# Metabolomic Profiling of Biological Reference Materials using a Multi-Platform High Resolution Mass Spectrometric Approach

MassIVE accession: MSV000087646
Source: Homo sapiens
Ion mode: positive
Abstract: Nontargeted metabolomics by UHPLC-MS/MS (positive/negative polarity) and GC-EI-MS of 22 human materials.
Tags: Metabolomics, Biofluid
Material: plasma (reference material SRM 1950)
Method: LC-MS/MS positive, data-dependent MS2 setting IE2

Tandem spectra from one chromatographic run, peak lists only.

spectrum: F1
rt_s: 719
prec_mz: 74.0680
Mz: [56.0578, 59.5214, 68.5263, 74.0680, 71.0290, 56.0497, 57.0338, 69.5252, 60.0217, 60.5201, 72.0278]
RelativeIntensity: [100, 41, 40, 30, 25, 21, 12, 12, 11, 10, 7]

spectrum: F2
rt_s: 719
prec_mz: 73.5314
Mz: [55.0545, 59.5214, 56.0578, 71.0290, 68.5264]
RelativeIntensity: [100, 6, 6, 5, 4]

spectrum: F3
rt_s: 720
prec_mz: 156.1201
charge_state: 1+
Mz: [105.0729, 133.1043, 77.0417, 114.9656, 113.9638, 132.9774, 72.9370, 74.0600, 131.9742, 123.0834, 128.0711]
RelativeIntensity: [100, 32, 10, 7, 7, 6, 6, 6, 5, 5, 4]

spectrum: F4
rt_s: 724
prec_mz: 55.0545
Mz: [55.0545, 53.0389, 53.0025]
RelativeIntensity: [100, 39, 18]

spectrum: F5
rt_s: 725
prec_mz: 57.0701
Mz: [53.0025]
RelativeIntensity: [100]

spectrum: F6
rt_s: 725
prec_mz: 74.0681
Mz: [56.0579, 59.5213, 74.0682, 56.0498, 68.5265, 57.0337, 71.0292, 57.0451, 58.9980, 72.0277]
RelativeIntensity: [100, 69, 25, 24, 24, 18, 14, 9, 9, 8]

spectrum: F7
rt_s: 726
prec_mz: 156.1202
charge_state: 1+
Mz: [105.0730, 133.1042, 77.0417, 113.9637, 132.9765, 72.9372, 131.9741, 87.0624, 114.9658]
RelativeIntensity: [100, 39, 12, 9, 6, 5, 5, 5, 5]

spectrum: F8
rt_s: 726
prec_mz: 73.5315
Mz: [55.0545, 56.0579, 68.5265, 53.0389]
RelativeIntensity: [100, 8, 6, 5]

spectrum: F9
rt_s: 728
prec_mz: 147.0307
Mz: [124.0148, 123.9643, 142.0254, 122.0191, 128.9506]
RelativeIntensity: [100, 26, 15, 5, 4]

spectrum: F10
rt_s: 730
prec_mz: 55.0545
Mz: [55.0545, 53.0389, 53.0025]
RelativeIntensity: [100, 36, 19]

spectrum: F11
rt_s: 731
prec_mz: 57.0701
Mz: [53.0025]
RelativeIntensity: [100]

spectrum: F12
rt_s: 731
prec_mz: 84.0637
Mz: [56.0498]
RelativeIntensity: [100]

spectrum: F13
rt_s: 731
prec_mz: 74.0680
Mz: [56.0579, 59.5213, 68.5264, 56.0498, 74.0681, 69.5252, 57.0337, 60.5201, 69.0270, 71.0288, 60.0219, 53.0353, 50.0693]
RelativeIntensity: [100, 42, 30, 27, 26, 12, 10, 10, 9, 8, 7, 6, 6]

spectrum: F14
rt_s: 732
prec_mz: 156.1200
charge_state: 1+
Mz: [105.0729, 133.1040, 77.0416, 132.9760, 113.9636, 72.9371, 131.9740, 93.0365, 123.0837, 114.9664, 90.9476]
RelativeIntensity: [100, 39, 16, 9, 8, 8, 6, 5, 5, 5, 4]

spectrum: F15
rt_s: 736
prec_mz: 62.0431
Mz: [62.0432, 59.5215, 53.1720]
RelativeIntensity: [100, 3, 3]

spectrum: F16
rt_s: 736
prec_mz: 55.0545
Mz: [55.0545, 53.0389, 53.0025, 51.0233]
RelativeIntensity: [100, 37, 21, 2]

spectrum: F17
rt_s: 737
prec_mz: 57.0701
Mz: [53.0025]
RelativeIntensity: [100]

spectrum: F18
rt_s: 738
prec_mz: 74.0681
Mz: [56.0579, 59.5213, 71.0290, 56.0497, 68.5265, 57.0337, 60.5200, 57.0450]
RelativeIntensity: [100, 54, 35, 34, 24, 15, 12, 11]

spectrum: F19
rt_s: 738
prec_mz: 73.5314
Mz: [55.0545, 56.0579, 53.0390, 68.5264]
RelativeIntensity: [100, 7, 4, 4]

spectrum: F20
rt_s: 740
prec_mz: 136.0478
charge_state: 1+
Mz: [91.0539, 136.0497, 118.0650, 119.1329, 51.9093]
RelativeIntensity: [100, 28, 19, 11, 11]

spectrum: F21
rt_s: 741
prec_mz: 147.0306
Mz: [124.0148, 123.9643, 142.0252, 147.0307, 119.0852, 97.0076, 122.0191]
RelativeIntensity: [100, 27, 16, 5, 5, 4, 4]

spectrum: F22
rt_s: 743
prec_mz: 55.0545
Mz: [55.0545, 53.0389, 53.0025, 51.0234]
RelativeIntensity: [100, 38, 19, 2]

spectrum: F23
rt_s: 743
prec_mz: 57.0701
Mz: [53.0025]
RelativeIntensity: [100]

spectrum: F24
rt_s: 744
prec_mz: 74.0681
Mz: [56.0579, 59.5213, 68.5265, 56.0497, 74.0681, 71.0291, 57.0338, 60.0216, 64.0284]
RelativeIntensity: [100, 36, 22, 19, 17, 15, 11, 9, 5]

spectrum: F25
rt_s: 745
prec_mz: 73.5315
Mz: [55.0545, 56.0579, 59.5213]
RelativeIntensity: [100, 6, 5]

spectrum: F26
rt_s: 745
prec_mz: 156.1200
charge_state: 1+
Mz: [105.0729, 133.1040, 77.0417, 114.9653, 113.9637, 123.0837, 131.9740, 90.9476, 87.0623]
RelativeIntensity: [100, 34, 13, 10, 6, 5, 5, 4, 4]

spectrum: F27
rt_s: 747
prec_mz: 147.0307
Mz: [124.0149, 123.9643, 142.0252, 147.0308, 105.0700, 119.0857]
RelativeIntensity: [100, 30, 17, 8, 5, 5]

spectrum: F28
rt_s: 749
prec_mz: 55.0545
Mz: [55.0545, 53.0389, 53.0025, 51.0233]
RelativeIntensity: [100, 36, 19, 2]

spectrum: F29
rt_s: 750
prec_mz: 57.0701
Mz: [53.0025]
RelativeIntensity: [100]

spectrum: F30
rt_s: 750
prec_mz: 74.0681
Mz: [56.0578, 59.5213, 56.0497, 74.0681, 68.5265, 71.0293, 60.5201, 69.0269, 57.0338, 72.0279, 68.9492]
RelativeIntensity: [100, 49, 26, 23, 18, 10, 9, 8, 8, 8, 5]

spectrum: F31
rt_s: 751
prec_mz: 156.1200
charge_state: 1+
Mz: [105.0729, 133.1042, 113.9637, 77.0417, 131.9745, 93.0364, 72.9371, 132.9760, 114.9649, 114.1280]
RelativeIntensity: [100, 44, 8, 8, 6, 6, 5, 5, 4, 4]

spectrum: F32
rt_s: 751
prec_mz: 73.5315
Mz: [55.0545, 59.5213, 56.0578, 53.0389]
RelativeIntensity: [100, 6, 5, 4]

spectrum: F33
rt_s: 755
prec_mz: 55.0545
Mz: [55.0545, 53.0389, 53.0025]
RelativeIntensity: [100, 37, 19]

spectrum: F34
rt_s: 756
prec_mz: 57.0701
Mz: [53.0025]
RelativeIntensity: [100]

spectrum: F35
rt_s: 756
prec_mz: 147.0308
Mz: [124.0149, 123.9643, 142.0254, 64.9274, 147.0308, 119.0854, 128.9510]
RelativeIntensity: [100, 34, 16, 5, 4, 4, 4]

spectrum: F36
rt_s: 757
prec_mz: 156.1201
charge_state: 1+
Mz: [105.0730, 133.1043, 113.9635, 77.0418, 92.0799, 131.9742, 93.0368, 90.9476, 72.9372, 132.9766, 114.9658, 123.0830]
RelativeIntensity: [100, 34, 9, 9, 6, 6, 6, 5, 5, 5, 5, 5]

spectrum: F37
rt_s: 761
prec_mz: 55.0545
Mz: [55.0545, 53.0389, 53.0025, 51.0232]
RelativeIntensity: [100, 35, 20, 2]

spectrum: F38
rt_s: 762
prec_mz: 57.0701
Mz: [53.0025]
RelativeIntensity: [100]

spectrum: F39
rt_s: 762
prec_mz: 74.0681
Mz: [56.0579, 59.5213, 68.5265, 56.0498, 60.0216, 71.0291, 60.5200, 57.0340, 60.0118]
RelativeIntensity: [100, 24, 24, 21, 13, 12, 8, 6, 5]

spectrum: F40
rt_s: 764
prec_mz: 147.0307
Mz: [124.0148, 123.9643, 142.0254, 128.9511, 64.9273, 119.0856]
RelativeIntensity: [100, 36, 17, 4, 4, 4]

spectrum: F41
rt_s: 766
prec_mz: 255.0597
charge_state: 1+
Mz: [255.0599, 195.1009, 110.9887, 101.9824, 237.0466, 74.0144, 62.0807]
RelativeIntensity: [100, 14, 3, 3, 3, 3, 3]

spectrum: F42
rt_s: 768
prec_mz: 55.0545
Mz: [55.0545, 53.0389, 53.0025, 51.0233]
RelativeIntensity: [100, 36, 21, 2]

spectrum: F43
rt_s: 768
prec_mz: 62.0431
Mz: [62.0432, 59.5214, 59.5488, 57.5250]
RelativeIntensity: [100, 5, 3, 3]

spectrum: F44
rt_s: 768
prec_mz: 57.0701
Mz: [53.0025]
RelativeIntensity: [100]

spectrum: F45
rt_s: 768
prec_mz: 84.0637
Mz: [56.0497, 61.9986]
RelativeIntensity: [100, 26]

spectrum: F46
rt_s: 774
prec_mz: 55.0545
Mz: [55.0545, 53.0389, 53.0025]
RelativeIntensity: [100, 35, 19]

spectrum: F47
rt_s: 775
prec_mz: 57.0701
Mz: [53.0025]
RelativeIntensity: [100]

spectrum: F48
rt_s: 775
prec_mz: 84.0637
Mz: [56.0498, 72.0277]
RelativeIntensity: [100, 21]

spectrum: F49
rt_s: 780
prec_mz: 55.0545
Mz: [55.0545, 53.0389, 53.0025, 53.0137, 51.0233]
RelativeIntensity: [100, 38, 18, 3, 2]

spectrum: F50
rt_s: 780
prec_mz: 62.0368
Mz: [62.0369, 50.6528]
RelativeIntensity: [100, 4]

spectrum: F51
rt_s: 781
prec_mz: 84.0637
Mz: [56.0498, 71.2714, 54.3059, 59.5903, 54.4457, 50.8177, 67.4151]
RelativeIntensity: [100, 21, 16, 16, 16, 15, 14]

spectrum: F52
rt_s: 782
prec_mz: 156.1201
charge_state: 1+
Mz: [105.0729, 133.1042, 77.0418, 113.9635, 114.9656, 72.9371, 93.0367, 132.9761, 131.9746]
RelativeIntensity: [100, 34, 10, 8, 7, 6, 5, 4, 4]

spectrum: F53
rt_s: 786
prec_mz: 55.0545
Mz: [55.0545, 53.0389, 53.0025, 51.0233]
RelativeIntensity: [100, 37, 19, 2]

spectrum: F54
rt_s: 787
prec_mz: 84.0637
Mz: [56.0497, 65.9727]
RelativeIntensity: [100, 17]

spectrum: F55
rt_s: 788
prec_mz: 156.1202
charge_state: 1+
Mz: [105.0729, 133.1042, 77.0418, 114.9659, 113.9637, 72.9371, 93.0366, 131.9741]
RelativeIntensity: [100, 36, 11, 8, 7, 5, 5, 4]

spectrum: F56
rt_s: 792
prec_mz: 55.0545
Mz: [55.0545, 53.0389, 53.0025, 51.0233]
RelativeIntensity: [100, 40, 22, 2]

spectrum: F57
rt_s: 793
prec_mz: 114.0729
Mz: [72.9371, 90.9476, 91.0573, 108.9582, 73.0468, 86.0712]
RelativeIntensity: [100, 66, 31, 17, 6, 5]

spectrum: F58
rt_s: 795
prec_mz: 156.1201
Mz: [105.0729, 133.1042, 113.9635, 114.9663, 72.9371, 131.9742, 132.9758, 90.9477, 77.0416, 73.9376, 91.9479, 93.0366]
RelativeIntensity: [100, 38, 21, 20, 19, 18, 16, 12, 9, 8, 6, 6]

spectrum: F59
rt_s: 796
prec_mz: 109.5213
Mz: [87.0039, 96.0092]
RelativeIntensity: [100, 29]

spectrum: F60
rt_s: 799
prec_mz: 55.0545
Mz: [55.0545, 53.0389, 53.0025, 51.0233]
RelativeIntensity: [100, 34, 19, 2]

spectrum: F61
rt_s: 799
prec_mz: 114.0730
Mz: [72.9371, 90.9476, 108.9581, 91.0572]
RelativeIntensity: [100, 54, 11, 8]

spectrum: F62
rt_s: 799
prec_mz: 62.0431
Mz: [62.0432, 56.2201, 50.5985]
RelativeIntensity: [100, 4, 3]

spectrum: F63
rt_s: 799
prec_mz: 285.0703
Mz: [241.0806, 285.0703, 62.9998, 160.9769, 222.9686, 124.9996, 98.9842]
RelativeIntensity: [100, 63, 12, 10, 10, 6, 6]
